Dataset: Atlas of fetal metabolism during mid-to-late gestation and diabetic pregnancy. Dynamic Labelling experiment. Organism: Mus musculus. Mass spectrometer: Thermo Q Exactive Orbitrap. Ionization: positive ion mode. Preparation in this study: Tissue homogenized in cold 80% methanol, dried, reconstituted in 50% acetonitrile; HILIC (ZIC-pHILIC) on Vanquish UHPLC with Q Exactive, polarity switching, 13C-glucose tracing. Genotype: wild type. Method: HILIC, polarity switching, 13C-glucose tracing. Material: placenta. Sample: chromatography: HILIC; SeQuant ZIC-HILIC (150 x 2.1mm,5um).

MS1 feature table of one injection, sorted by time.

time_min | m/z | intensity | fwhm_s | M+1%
25.94 | 336.180 | 2.2e3 | 45 | -
26.00 | 112.108 | 3.6e4 | 106 | -
26.06 | 242.157 | 4.1e3 | 182 | -
26.06 | 194.080 | 2.5e3 | 27 | -
26.11 | 432.279 | 3.4e3 | 151 | -
26.11 | 138.091 | 3.3e3 | 82 | -
26.11 | 185.117 | 3.1e3 | 24 | -
26.11 | 153.102 | 2.8e3 | 31 | -
26.11 | 208.933 | 2.3e3 | 34 | -
26.11 | 835.754 | 2.2e3 | 28 | -
26.17 | 815.746 | 3.1e3 | 24 | -
26.17 | 182.084 | 3.1e3 | 58 | -
26.17 | 165.091 | 3.0e3 | 34 | -
26.17 | 198.185 | 2.7e3 | 148 | -
26.17 | 87.044 | 2.7e3 | 137 | -
26.23 | 112.109 | 2.3e4 | 35 | -
26.23 | 884.790 | 3.4e3 | 52 | -
26.23 | 445.118 | 3.1e3 | 34 | -
26.23 | 261.159 | 2.6e3 | 31 | -
26.29 | 212.105 | 6.6e3 | 31 | -
26.29 | 541.397 | 3.8e3 | 196 | -
26.29 | 392.286 | 2.5e3 | 17 | -
26.29 | 126.055 | 2.4e3 | 31 | -
26.34 | 388.253 | 3.6e3 | 202 | -
26.34 | 300.201 | 2.9e3 | 31 | -
26.40 | 95.086 | 7.7e4 | 69 | -
26.46 | 678.767 | 3.4e3 | 55 | -
26.46 | 120.056 | 2.8e3 | 151 | -
26.52 | 258.242 | 3.3e3 | 38 | -
26.52 | 283.282 | 2.9e3 | 65 | -
26.57 | 202.216 | 8.0e3 | 31 | -
26.57 | 108.045 | 2.9e3 | 58 | -
26.57 | 97.076 | 2.5e3 | 137 | -
26.57 | 127.099 | 2.4e3 | 38 | -
26.69 | 550.836 | 4.1e3 | 130 | -
26.69 | 393.443 | 3.3e3 | 24 | -
26.69 | 123.092 | 3.2e3 | 230 | -
26.69 | 773.754 | 3.2e3 | 52 | -
26.69 | 466.856 | 3.1e3 | 28 | -
26.69 | 169.089 | 2.6e3 | 17 | -
